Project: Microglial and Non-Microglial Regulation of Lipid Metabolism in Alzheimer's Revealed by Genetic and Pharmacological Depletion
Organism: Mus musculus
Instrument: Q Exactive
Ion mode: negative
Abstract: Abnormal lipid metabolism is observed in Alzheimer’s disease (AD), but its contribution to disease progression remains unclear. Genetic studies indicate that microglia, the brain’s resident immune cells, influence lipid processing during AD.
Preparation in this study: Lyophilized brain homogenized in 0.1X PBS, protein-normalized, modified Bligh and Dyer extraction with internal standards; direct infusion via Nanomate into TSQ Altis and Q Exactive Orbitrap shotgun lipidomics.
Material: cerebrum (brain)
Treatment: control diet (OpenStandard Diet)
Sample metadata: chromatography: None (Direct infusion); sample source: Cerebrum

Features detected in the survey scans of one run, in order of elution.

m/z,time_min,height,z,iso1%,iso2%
859.427,2.32,2.7e4,-,-,-
780.528,2.32,2.7e4,-,-,-
745.554,2.32,2.6e4,-,-,-
700.937,2.32,2.6e4,-,-,-
976.421,2.32,2.5e4,-,-,-
557.334,2.32,2.4e4,-,-,-
704.302,2.32,2.3e4,-,-,-
756.934,2.32,2.2e4,-,-,-
806.529,2.32,2.2e4,-,-,-
617.355,2.32,2.1e4,-,-,-
676.441,2.32,2.0e4,-,-,-
637.444,2.32,1.9e4,-,-,-
874.605,2.32,1.8e4,-,-,-
809.667,2.32,1.7e4,-,-,-
672.505,2.32,1.7e4,-,-,-
605.455,2.32,1.6e4,-,-,-
787.394,2.35,1.4e4,-,-,-
711.436,2.37,1.8e4,-,-,-
768.528,2.37,1.8e4,-,-,-
850.520,2.37,1.3e4,-,-,-
754.573,2.38,4.8e4,-,-,-
809.935,2.38,3.7e4,-,-,-
604.313,2.38,3.2e4,-,-,-
944.821,2.38,2.2e4,-,-,-
880.569,2.38,2.1e4,-,-,-
710.444,2.38,2.0e4,-,-,-
787.566,2.38,1.9e4,-,-,-
818.839,2.38,1.8e4,-,-,-
888.847,2.38,1.8e4,-,-,-
675.398,2.38,1.6e4,-,-,-
586.349,2.38,1.5e4,-,-,-
691.943,2.39,1.6e4,-,-,-
722.467,2.40,1.8e4,-,-,-
578.273,2.41,5.8e4,-,-,-
559.471,2.41,2.5e4,-,-,-
856.509,2.41,2.3e4,-,-,-
976.781,2.41,2.2e4,-,-,-
660.952,2.41,2.1e4,-,-,-
834.569,2.41,2.0e4,-,-,-
634.335,2.41,2.0e4,-,-,-
623.296,2.41,1.8e4,-,-,-
711.366,2.41,1.7e4,-,-,-
568.325,2.41,1.4e4,-,-,-
684.942,2.41,1.2e4,-,-,-
795.441,2.42,2.0e4,-,-,-
724.498,2.42,5.9e4,-,-,-
983.843,2.42,5.6e4,-,-,-
728.009,2.42,5.0e4,-,-,-
991.915,2.42,4.9e4,-,-,-
623.571,2.42,3.5e4,-,-,-
993.925,2.42,3.3e4,-,-,-
600.510,2.42,2.9e4,-,-,-
874.605,2.42,2.8e4,-,-,-
717.525,2.42,2.7e4,-,-,-
564.341,2.42,2.6e4,-,-,-
931.538,2.42,2.2e4,-,-,-
913.579,2.42,2.1e4,-,-,-
563.803,2.42,2.1e4,-,-,-
618.329,2.42,2.0e4,-,-,-
695.462,2.47,5.9e4,-,-,-
727.001,2.47,5.3e4,-,-,-
772.985,2.47,5.3e4,2,122,-
643.445,2.47,5.0e4,-,-,-
704.406,2.47,4.8e4,-,-,-
644.473,2.47,3.9e4,-,-,-
960.932,2.47,3.8e4,-,-,-
957.128,2.47,2.9e4,-,-,-
777.361,2.47,2.9e4,-,-,-
557.334,2.47,2.9e4,-,-,-
809.611,2.47,2.9e4,-,-,-
634.946,2.47,2.6e4,-,-,-
813.446,2.47,2.6e4,-,-,-
806.529,2.47,2.5e4,-,-,-
756.934,2.47,2.3e4,-,-,-
790.479,2.47,2.2e4,-,-,-
591.949,2.47,2.2e4,-,-,-
876.933,2.47,2.1e4,-,-,-
909.424,2.47,2.1e4,2,108,-
675.398,2.47,2.1e4,-,-,-
568.537,2.47,2.1e4,-,-,-
741.940,2.47,2.1e4,-,-,-
890.928,2.47,2.1e4,-,-,-
908.844,2.47,1.8e4,-,-,-
558.312,2.47,1.6e4,-,-,-
968.845,2.47,1.5e4,-,-,-
693.443,2.48,2.7e4,-,-,-
959.420,2.48,2.1e4,-,-,-
892.616,2.49,4.3e4,-,-,-
747.495,2.49,2.9e4,-,-,-
596.469,2.49,2.6e4,-,-,-
734.416,2.49,2.5e4,-,-,-
703.516,2.49,2.4e4,-,-,-
974.914,2.49,2.4e4,-,-,-
843.432,2.49,2.3e4,-,-,-
729.542,2.49,2.2e4,-,-,-
719.398,2.49,2.1e4,-,-,-
714.497,2.49,2.1e4,-,-,-
788.972,2.49,2.0e4,-,-,-
651.405,2.49,2.0e4,-,-,-
650.941,2.49,1.8e4,-,-,-
956.921,2.49,1.8e4,-,-,-
773.398,2.49,1.8e4,-,-,-
703.299,2.49,4.7e4,-,-,-
836.941,2.49,4.4e4,-,-,-
807.498,2.49,3.6e4,-,-,-
617.945,2.49,3.3e4,-,-,-
790.936,2.49,3.1e4,-,-,-
631.345,2.49,2.3e4,-,-,-
555.439,2.49,1.8e4,-,-,-
787.566,2.49,1.8e4,-,-,-
976.782,2.49,1.8e4,-,-,-
730.458,2.49,1.7e4,-,-,-
642.494,2.50,4.7e4,-,-,-
655.308,2.50,4.0e4,-,-,-
620.919,2.50,3.1e4,-,-,-
584.949,2.50,2.7e4,-,-,-
588.322,2.50,2.6e4,-,-,-
841.499,2.50,2.1e4,-,-,-
560.270,2.50,2.0e4,-,-,-
760.440,2.50,1.5e4,-,-,-
776.557,2.51,6.0e4,-,-,-
633.331,2.51,5.9e4,-,-,-
747.477,2.51,5.7e4,2,81,-
604.324,2.51,5.4e4,-,-,-
665.438,2.51,5.2e4,-,-,-
942.924,2.51,5.1e4,-,-,-
973.548,2.51,5.1e4,-,-,-
749.530,2.51,5.1e4,-,-,-
782.432,2.51,5.0e4,1,58,-
742.536,2.51,4.7e4,-,-,-
744.552,2.51,4.4e4,-,-,-
713.491,2.51,4.2e4,-,-,-
833.551,2.51,3.9e4,-,-,-
997.825,2.51,3.9e4,1,81,-
760.468,2.51,3.7e4,-,-,-
719.466,2.51,3.6e4,-,-,-
729.560,2.51,3.6e4,-,-,-
607.471,2.51,3.5e4,-,-,-
889.482,2.51,3.2e4,-,-,-
678.462,2.51,3.2e4,-,-,-
696.466,2.51,3.2e4,-,-,-
723.514,2.51,3.1e4,-,-,-
918.488,2.51,3.0e4,-,-,-
718.401,2.51,2.9e4,-,-,-
876.427,2.51,2.9e4,-,-,-
720.516,2.51,2.8e4,-,-,-
712.483,2.51,2.7e4,2,76,-
779.576,2.51,2.7e4,-,-,-
589.460,2.51,2.6e4,-,-,-
959.922,2.51,2.4e4,-,-,-
815.419,2.51,2.4e4,-,-,-
563.301,2.51,2.3e4,-,-,-
685.318,2.51,2.2e4,-,-,-
831.413,2.51,2.1e4,-,-,-
796.483,2.51,2.1e4,-,-,-
937.804,2.51,2.1e4,-,-,-
902.932,2.51,2.1e4,-,-,-
657.484,2.51,2.0e4,-,-,-
760.985,2.52,5.5e4,-,-,-
550.518,2.52,4.5e4,-,-,-
798.643,2.52,4.4e4,-,-,-
784.484,2.52,4.0e4,2,84,-
995.124,2.52,3.7e4,-,-,-
613.538,2.52,3.2e4,-,-,-
572.429,2.52,3.2e4,-,-,-
827.941,2.52,2.7e4,-,-,-
691.943,2.52,2.3e4,-,-,-
605.455,2.52,2.3e4,-,-,-
759.535,2.52,2.2e4,-,-,-
888.847,2.52,2.0e4,-,-,-
907.531,2.52,1.9e4,-,-,-
575.465,2.52,1.7e4,-,-,-
601.360,2.52,1.6e4,-,-,-
740.008,2.54,2.6e4,-,-,-
717.455,2.55,1.6e4,-,-,-
600.510,2.57,2.5e4,-,-,-
795.571,2.57,2.3e4,-,-,-
711.365,2.57,1.9e4,-,-,-
691.526,2.57,1.7e4,-,-,-
634.335,2.57,1.4e4,-,-,-
567.533,2.58,5.7e4,1,52,-
744.552,2.58,4.9e4,-,-,-
786.391,2.58,4.9e4,-,-,-
866.501,2.58,4.8e4,-,-,-
907.634,2.58,4.8e4,-,-,-
559.471,2.58,3.3e4,-,-,-
587.502,2.58,3.0e4,-,-,-
643.289,2.58,2.8e4,-,-,-
780.527,2.58,2.8e4,-,-,-
880.568,2.58,2.6e4,-,-,-
841.925,2.58,2.5e4,-,-,-
944.821,2.58,2.0e4,-,-,-
925.923,2.59,5.7e4,-,-,-
676.946,2.59,4.1e4,-,-,-
560.453,2.59,3.2e4,-,-,-
834.946,2.59,3.1e4,-,-,-
809.935,2.59,3.1e4,-,-,-
678.462,2.59,2.9e4,-,-,-
988.841,2.59,2.9e4,-,-,-
845.608,2.59,2.6e4,-,-,-
861.231,2.59,2.5e4,-,-,-
585.486,2.59,2.5e4,-,-,-
711.978,2.59,2.3e4,-,-,-
939.091,2.59,2.2e4,-,-,-
734.417,2.59,1.9e4,-,-,-
774.527,2.59,1.9e4,-,-,-
771.475,2.59,1.9e4,-,-,-
880.508,2.59,1.9e4,-,-,-
884.598,2.59,1.9e4,-,-,-
558.312,2.59,1.7e4,-,-,-
777.510,2.59,1.7e4,-,-,-
572.330,2.59,1.6e4,-,-,-
591.949,2.59,1.5e4,-,-,-
808.568,2.61,5.4e4,-,-,-
739.507,2.61,5.2e4,-,-,-
700.524,2.61,5.2e4,-,-,-
776.557,2.61,4.9e4,1,64,-
882.847,2.61,4.8e4,-,-,-
716.521,2.61,4.7e4,-,-,-
808.664,2.61,4.3e4,-,-,-
725.993,2.61,3.8e4,-,-,-
788.522,2.61,3.7e4,-,-,-
730.545,2.61,3.5e4,-,-,-
562.518,2.61,3.1e4,-,-,-
826.676,2.61,3.1e4,-,-,-
743.541,2.61,2.9e4,-,-,-
745.556,2.61,2.6e4,-,-,-
824.659,2.61,2.4e4,-,-,-
799.647,2.61,2.2e4,-,-,-
917.852,2.61,2.2e4,-,-,-
621.450,2.61,2.1e4,-,-,-
722.467,2.61,1.7e4,-,-,-
949.842,2.61,1.7e4,-,-,-
641.946,2.61,1.5e4,-,-,-
727.545,2.62,6.0e4,-,-,-
812.540,2.62,5.4e4,-,-,-
794.567,2.62,4.8e4,-,-,-
571.289,2.62,3.9e4,-,-,-
787.565,2.62,1.9e4,-,-,-
858.925,2.66,5.9e4,-,-,-
787.852,2.66,5.5e4,-,-,-
975.919,2.66,4.7e4,-,-,-
995.124,2.66,3.7e4,-,-,-
567.948,2.66,3.5e4,-,-,-
756.934,2.66,2.4e4,-,-,-
795.442,2.66,2.4e4,-,-,-
631.345,2.66,2.4e4,-,-,-
752.847,2.67,6.0e4,-,-,-
942.924,2.67,5.9e4,-,-,-
773.993,2.67,5.8e4,2,51,-
604.324,2.67,5.7e4,-,-,-
809.515,2.67,5.4e4,-,-,-
758.931,2.67,5.3e4,-,-,-
769.500,2.67,5.3e4,-,-,-
806.545,2.67,5.2e4,1,49,-
607.471,2.67,5.1e4,-,-,-
550.518,2.67,4.9e4,-,-,-
655.549,2.67,4.8e4,-,-,-
729.561,2.67,4.7e4,-,-,-
726.943,2.67,4.7e4,-,-,-
700.525,2.67,4.7e4,-,-,-
675.484,2.67,4.6e4,-,-,-
836.941,2.67,4.5e4,-,-,-
733.483,2.67,4.5e4,-,-,-
830.532,2.67,4.5e4,-,-,-
647.463,2.67,4.3e4,-,-,-
759.977,2.67,4.2e4,2,149,-
564.278,2.67,4.2e4,1,48,-
938.830,2.67,4.1e4,-,-,-
567.273,2.67,4.1e4,-,-,-
876.621,2.67,4.1e4,-,-,-
784.484,2.67,4.0e4,2,88,-
941.918,2.67,4.0e4,-,-,-
819.487,2.67,4.0e4,-,-,-
760.468,2.67,3.9e4,-,-,-
991.914,2.67,3.9e4,-,-,-
809.612,2.67,3.8e4,-,-,-
870.944,2.67,3.8e4,-,-,-
605.455,2.67,3.7e4,-,-,-
613.300,2.67,3.7e4,-,-,-
602.426,2.67,3.7e4,-,-,-
856.568,2.67,3.7e4,-,-,-
891.921,2.67,3.6e4,-,-,-
599.319,2.67,3.6e4,-,-,-
584.416,2.67,3.6e4,-,-,-
821.543,2.67,3.5e4,-,-,-
604.313,2.67,3.4e4,-,-,-
710.468,2.67,3.4e4,2,86,-
713.492,2.67,3.4e4,-,-,-
683.500,2.67,3.4e4,-,-,-
893.932,2.67,3.3e4,-,-,-
562.518,2.67,3.3e4,-,-,-
613.539,2.67,3.3e4,-,-,-
717.525,2.67,3.3e4,-,-,-
569.308,2.67,3.3e4,-,-,-
770.950,2.67,3.3e4,-,-,-
703.193,2.67,3.1e4,-,-,-
954.838,2.67,3.0e4,-,-,-
929.133,2.67,3.0e4,-,-,-
892.616,2.67,3.0e4,-,-,-
560.270,2.67,3.0e4,-,-,-
758.531,2.67,3.0e4,-,-,-
841.499,2.67,2.8e4,-,-,-
983.810,2.67,2.8e4,-,-,-
657.484,2.67,2.7e4,-,-,-
804.573,2.67,2.7e4,-,-,-
758.495,2.67,2.7e4,-,-,-
777.361,2.67,2.6e4,-,-,-
968.845,2.67,2.6e4,-,-,-
651.405,2.67,2.5e4,-,-,-
554.282,2.67,2.5e4,-,-,-
855.499,2.67,2.5e4,-,-,-
824.660,2.67,2.3e4,-,-,-
974.917,2.67,2.2e4,-,-,-
834.567,2.67,2.2e4,-,-,-
758.577,2.67,2.2e4,-,-,-
747.477,2.68,5.6e4,-,-,-
879.498,2.68,5.0e4,-,-,-
665.438,2.68,4.9e4,-,-,-
730.545,2.68,4.3e4,-,-,-
727.001,2.68,4.3e4,-,-,-
575.945,2.68,3.5e4,-,-,-
593.492,2.68,3.5e4,-,-,-
584.949,2.68,3.3e4,-,-,-
901.526,2.68,3.2e4,-,-,-
734.970,2.68,2.9e4,-,-,-
671.464,2.68,2.7e4,-,-,-
856.508,2.68,2.5e4,-,-,-
818.839,2.68,2.2e4,-,-,-
711.435,2.68,1.9e4,-,-,-
623.296,2.68,1.7e4,-,-,-
623.466,2.69,3.7e4,-,-,-
809.572,2.69,3.4e4,-,-,-
776.435,2.69,3.3e4,2,100,-
586.322,2.69,3.3e4,-,-,-
843.592,2.69,3.2e4,-,-,-
796.510,2.69,2.4e4,-,-,-
570.339,2.69,2.4e4,-,-,-
813.446,2.69,2.3e4,-,-,-
959.420,2.69,2.3e4,-,-,-
676.441,2.69,2.0e4,-,-,-
553.278,2.70,5.0e4,-,-,-
888.848,2.70,1.8e4,-,-,-
882.847,2.70,5.2e4,-,-,-
713.993,2.70,3.9e4,-,-,-
626.949,2.70,3.4e4,-,-,-
815.419,2.70,2.5e4,-,-,-
700.415,2.70,1.7e4,-,-,-
773.491,2.71,6.0e4,-,-,-
633.331,2.71,6.0e4,-,-,-
817.577,2.71,5.9e4,-,-,-
733.413,2.71,5.9e4,-,-,-
835.584,2.71,5.9e4,-,-,-
557.309,2.71,5.8e4,-,-,-
725.489,2.71,5.7e4,2,63,-
859.471,2.71,5.6e4,-,-,-
808.547,2.71,5.6e4,1,70,-
864.566,2.71,5.6e4,-,-,-
747.978,2.71,5.5e4,-,-,-
808.929,2.71,5.5e4,-,-,-
760.985,2.71,5.4e4,2,137,-
808.664,2.71,5.3e4,-,-,-
703.299,2.71,5.2e4,-,-,-
979.130,2.71,5.2e4,-,-,-
744.552,2.71,4.9e4,-,-,-
700.498,2.71,4.7e4,-,-,-
997.825,2.71,4.7e4,-,-,-
812.443,2.71,4.7e4,-,-,-
786.562,2.71,4.6e4,1,53,-
913.528,2.71,4.6e4,1,62,-
642.494,2.71,4.5e4,-,-,-
821.854,2.71,3.7e4,-,-,-
563.301,2.71,3.6e4,-,-,-
795.571,2.71,3.6e4,-,-,-
645.448,2.71,3.5e4,-,-,-
655.309,2.71,3.5e4,-,-,-
734.468,2.71,3.4e4,-,-,-
802.557,2.71,3.4e4,-,-,-
667.942,2.71,3.4e4,-,-,-
719.398,2.71,3.3e4,-,-,-
589.460,2.71,3.2e4,-,-,-
800.541,2.71,3.1e4,-,-,-
590.949,2.71,3.0e4,-,-,-
639.461,2.71,3.0e4,-,-,-
718.401,2.71,2.9e4,-,-,-
974.552,2.71,2.9e4,-,-,-
795.372,2.71,2.8e4,-,-,-
585.507,2.71,2.8e4,-,-,-
887.608,2.71,2.7e4,-,-,-
721.479,2.71,2.7e4,-,-,-
859.930,2.71,2.6e4,-,-,-
785.550,2.71,2.6e4,-,-,-
726.438,2.71,2.5e4,-,-,-
957.128,2.71,2.5e4,-,-,-
818.531,2.71,2.5e4,-,-,-
830.589,2.71,2.4e4,-,-,-
685.319,2.71,2.4e4,-,-,-
624.951,2.71,2.4e4,-,-,-
729.542,2.71,2.3e4,-,-,-
591.949,2.71,2.3e4,-,-,-
